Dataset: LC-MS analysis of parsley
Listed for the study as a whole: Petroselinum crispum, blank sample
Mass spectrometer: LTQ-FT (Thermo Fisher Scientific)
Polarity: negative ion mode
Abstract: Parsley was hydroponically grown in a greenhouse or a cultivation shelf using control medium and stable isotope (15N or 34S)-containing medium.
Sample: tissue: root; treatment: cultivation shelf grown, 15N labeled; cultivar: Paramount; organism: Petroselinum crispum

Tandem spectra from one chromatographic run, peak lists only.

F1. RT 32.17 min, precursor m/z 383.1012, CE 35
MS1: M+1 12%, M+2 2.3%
120.869 (100), 221.010 (65), 203.026 (19), 337.115 (15), 365.149 (8), 364.351 (7), 241.077 (4), 339.243 (3), 341.416 (2), 323.162 (2), 338.390 (2), 292.252 (1), 257.042 (1), 320.298 (1), 259.057 (1)

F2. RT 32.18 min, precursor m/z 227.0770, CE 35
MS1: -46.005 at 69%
180.993 (100), 209.076 (2), 183.167 (2), 210.956 (1)

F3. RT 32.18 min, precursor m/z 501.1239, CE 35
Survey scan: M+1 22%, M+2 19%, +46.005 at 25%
162.966 (100), 337.159 (27), 483.258 (21), 325.107 (11), 439.228 (11), 457.308 (8), 455.294 (6), 175.062 (4), 421.309 (4), 393.168 (2), 442.203 (2), 309.179 (2), 355.157 (1), 319.223 (1), 456.518 (1), 368.041 (1), 343.816 (1), 413.340 (1)

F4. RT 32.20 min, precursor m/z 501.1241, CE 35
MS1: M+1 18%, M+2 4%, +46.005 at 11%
163.032 (100), 337.150 (16), 483.291 (15), 325.216 (10), 457.126 (7), 439.230 (7), 174.944 (4), 455.188 (4), 481.999 (3), 465.198 (1), 454.175 (1), 355.083 (1), 383.359 (1), 156.923 (1), 441.150 (1)

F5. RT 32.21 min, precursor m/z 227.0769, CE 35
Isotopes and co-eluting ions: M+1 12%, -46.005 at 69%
181.109 (100), 211.102 (2), 208.898 (1), 182.997 (1)

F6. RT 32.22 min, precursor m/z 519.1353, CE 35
501.378 (100), 357.113 (56), 475.391 (42), 385.261 (35), 321.023 (35), 337.117 (33), 275.168 (29), 427.289 (29), 437.711 (27), 311.046 (25), 456.807 (25), 473.321 (22), 161.037 (19), 309.302 (18), 358.308 (16), 156.897 (13), 430.976 (11), 423.234 (11)

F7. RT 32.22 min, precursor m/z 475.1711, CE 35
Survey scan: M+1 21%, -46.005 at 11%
429.215 (100), 415.202 (36), 433.237 (29), 267.167 (17), 457.175 (13), 431.356 (6), 395.106 (4), 353.414 (3), 359.291 (3), 355.154 (3), 275.078 (2), 427.205 (2), 225.215 (2), 339.225 (2), 413.391 (1), 397.158 (1), 261.195 (1), 269.151 (1)

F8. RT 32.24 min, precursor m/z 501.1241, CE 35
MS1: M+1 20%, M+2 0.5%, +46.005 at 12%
162.964 (100), 337.243 (16), 483.225 (11), 325.131 (8), 421.292 (5), 457.338 (4), 175.086 (3), 439.124 (3), 425.257 (2), 355.233 (2), 455.302 (1)

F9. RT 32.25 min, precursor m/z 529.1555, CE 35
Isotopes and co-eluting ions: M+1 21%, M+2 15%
191.064 (100), 367.073 (92), 173.047 (63), 337.080 (18), 409.246 (13), 192.952 (10), 449.187 (7), 467.335 (6), 483.104 (6), 485.448 (3), 355.230 (3), 511.187 (3), 324.377 (3), 319.386 (3), 151.170 (2), 303.203 (2), 491.514 (2), 469.510 (2)

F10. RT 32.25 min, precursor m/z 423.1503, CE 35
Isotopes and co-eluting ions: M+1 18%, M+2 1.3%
405.215 (100), 363.253 (49), 175.053 (34), 157.057 (26), 172.956 (24), 406.300 (23), 379.169 (18), 293.148 (16), 361.275 (15), 364.284 (15), 305.251 (10), 214.938 (9), 131.100 (9), 387.227 (8), 191.111 (8), 241.078 (8), 128.879 (7), 178.836 (7)

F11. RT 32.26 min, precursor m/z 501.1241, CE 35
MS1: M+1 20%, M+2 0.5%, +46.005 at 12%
162.961 (100), 337.128 (19), 325.178 (12), 483.234 (11), 164.117 (9), 457.295 (4), 484.294 (4), 175.056 (3), 439.263 (3), 338.147 (3), 326.247 (2), 355.328 (2), 440.262 (2), 458.315 (1), 455.448 (1)

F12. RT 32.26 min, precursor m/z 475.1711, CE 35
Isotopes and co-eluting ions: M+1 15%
429.156 (100), 415.124 (56), 433.288 (48), 267.147 (21), 428.425 (8), 431.360 (7), 359.225 (7), 457.390 (7), 456.782 (5), 251.006 (4), 341.379 (3), 466.050 (3), 256.895 (3), 180.915 (3), 309.146 (2), 369.131 (2), 413.173 (2), 211.036 (2)

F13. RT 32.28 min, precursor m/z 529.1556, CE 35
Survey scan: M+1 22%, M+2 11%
191.064 (100), 367.197 (99), 173.076 (32), 337.165 (27), 409.322 (12), 511.077 (9), 485.400 (8), 193.065 (7), 486.693 (4), 469.250 (4), 455.439 (3), 267.267 (3), 355.283 (3), 449.235 (2), 447.052 (2), 483.421 (2), 307.208 (2), 487.477 (2)

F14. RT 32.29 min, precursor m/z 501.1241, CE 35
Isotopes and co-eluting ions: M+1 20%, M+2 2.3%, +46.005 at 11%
162.954 (100), 337.150 (20), 483.302 (10), 163.960 (10), 325.162 (10), 439.258 (4), 484.250 (3), 338.081 (3), 175.000 (2), 440.162 (2), 469.495 (2), 458.217 (1), 422.330 (1)

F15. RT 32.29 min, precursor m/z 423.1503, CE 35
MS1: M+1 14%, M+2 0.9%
405.202 (100), 363.239 (63), 174.996 (38), 156.972 (27), 173.003 (25), 406.249 (25), 364.252 (19), 293.260 (10), 215.076 (9), 337.199 (9), 387.163 (9), 131.022 (9), 142.976 (8), 362.339 (7), 193.045 (7), 305.047 (6), 190.993 (6), 380.190 (6)

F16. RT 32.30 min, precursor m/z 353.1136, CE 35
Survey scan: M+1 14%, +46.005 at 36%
291.204 (100), 309.134 (57), 335.183 (55), 293.198 (28), 323.164 (12), 305.166 (10), 307.116 (9), 261.181 (8), 221.175 (7), 249.081 (5), 279.234 (4), 196.222 (3), 317.176 (3), 150.968 (3), 185.199 (3), 275.230 (3), 273.238 (2), 184.218 (2)

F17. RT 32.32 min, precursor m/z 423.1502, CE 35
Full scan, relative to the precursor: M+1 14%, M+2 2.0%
405.225 (100), 363.132 (77), 175.032 (43), 406.215 (30), 173.059 (26), 157.005 (17), 364.303 (14), 387.119 (13), 214.894 (13), 191.053 (7), 335.290 (7), 293.174 (7), 305.285 (7), 128.975 (6), 193.111 (6), 361.261 (6), 131.029 (5), 179.134 (5)

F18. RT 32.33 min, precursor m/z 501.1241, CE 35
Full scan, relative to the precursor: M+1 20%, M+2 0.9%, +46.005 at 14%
163.012 (100), 337.178 (15), 483.341 (11), 325.188 (9), 164.053 (8), 484.322 (5), 439.213 (4), 175.089 (3), 457.287 (2), 338.154 (2), 326.189 (2), 355.060 (1), 440.219 (1)

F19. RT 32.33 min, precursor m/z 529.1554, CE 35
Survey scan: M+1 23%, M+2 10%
367.225 (100), 191.088 (95), 173.032 (35), 337.215 (19), 193.095 (12), 409.423 (9), 511.425 (8), 483.171 (8), 349.256 (5), 485.345 (4), 449.027 (4), 499.421 (4), 403.193 (2), 469.172 (2), 431.292 (2), 379.128 (2), 455.385 (2), 355.302 (2)

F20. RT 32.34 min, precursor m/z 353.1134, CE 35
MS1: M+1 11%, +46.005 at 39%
291.093 (100), 309.200 (68), 335.173 (68), 293.188 (20), 323.206 (13), 305.116 (11), 307.150 (8), 261.165 (8), 185.086 (7), 249.074 (6), 184.162 (5), 279.182 (4), 150.935 (3), 221.042 (3), 317.121 (3), 275.008 (2), 265.052 (2), 262.868 (2)

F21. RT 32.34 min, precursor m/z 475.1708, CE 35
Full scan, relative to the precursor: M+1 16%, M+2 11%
429.149 (100), 415.164 (37), 433.286 (32), 267.134 (26), 457.169 (10), 431.176 (7), 345.377 (5), 395.358 (5), 445.269 (5), 369.360 (4), 377.062 (4), 466.230 (4), 387.033 (3), 359.197 (3), 309.281 (3), 427.007 (3), 355.215 (3), 383.256 (2)

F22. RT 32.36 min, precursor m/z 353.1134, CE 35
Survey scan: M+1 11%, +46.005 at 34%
291.167 (100), 334.978 (60), 309.126 (58), 293.217 (18), 323.254 (14), 261.143 (9), 307.124 (8), 185.095 (6), 305.211 (5), 249.131 (5), 183.962 (4), 221.081 (4), 317.211 (3), 151.016 (3), 275.104 (2), 171.026 (2), 279.194 (2), 273.231 (2)

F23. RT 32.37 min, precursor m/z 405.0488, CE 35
241.085 (100), 163.036 (2), 325.299 (2), 167.019 (1)

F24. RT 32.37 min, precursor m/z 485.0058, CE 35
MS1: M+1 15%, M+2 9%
405.118 (100), 406.140 (30), 423.259 (7), 320.944 (4), 424.215 (1), 241.142 (1)

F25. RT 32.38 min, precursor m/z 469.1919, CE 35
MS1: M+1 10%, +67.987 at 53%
423.352 (100), 451.179 (36), 425.173 (27), 293.168 (25), 337.226 (25), 409.181 (24), 433.286 (17), 185.096 (14), 174.996 (13), 431.119 (10), 389.412 (9), 192.981 (9), 438.097 (8), 381.339 (8), 353.361 (7), 160.913 (6), 336.136 (5), 421.393 (5)

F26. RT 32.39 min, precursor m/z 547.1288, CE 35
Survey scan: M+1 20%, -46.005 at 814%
503.293 (100), 529.227 (4), 385.083 (3), 501.312 (3), 455.377 (3), 512.178 (2), 511.367 (2), 475.128 (2), 486.267 (1), 417.446 (1), 461.709 (1)

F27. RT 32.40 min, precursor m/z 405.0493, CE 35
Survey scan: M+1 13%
241.007 (100), 162.988 (2), 359.104 (2), 325.183 (1), 361.049 (1)

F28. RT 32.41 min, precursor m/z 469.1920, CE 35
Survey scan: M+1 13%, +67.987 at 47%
423.283 (100), 293.236 (42), 451.173 (35), 337.156 (16), 409.311 (16), 184.987 (12), 363.250 (9), 175.004 (8), 161.089 (7), 425.052 (7), 193.089 (6), 353.285 (5), 141.035 (5), 397.025 (5), 156.940 (4), 433.318 (4), 137.165 (4), 431.230 (4)

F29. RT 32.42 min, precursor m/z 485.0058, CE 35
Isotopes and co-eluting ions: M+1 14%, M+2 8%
405.167 (100), 406.213 (27), 423.260 (4), 320.967 (3), 241.141 (1), 424.330 (1)

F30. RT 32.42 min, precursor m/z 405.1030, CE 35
240.990 (100), 325.179 (2), 163.110 (2), 359.159 (2), 166.976 (1), 361.201 (1)
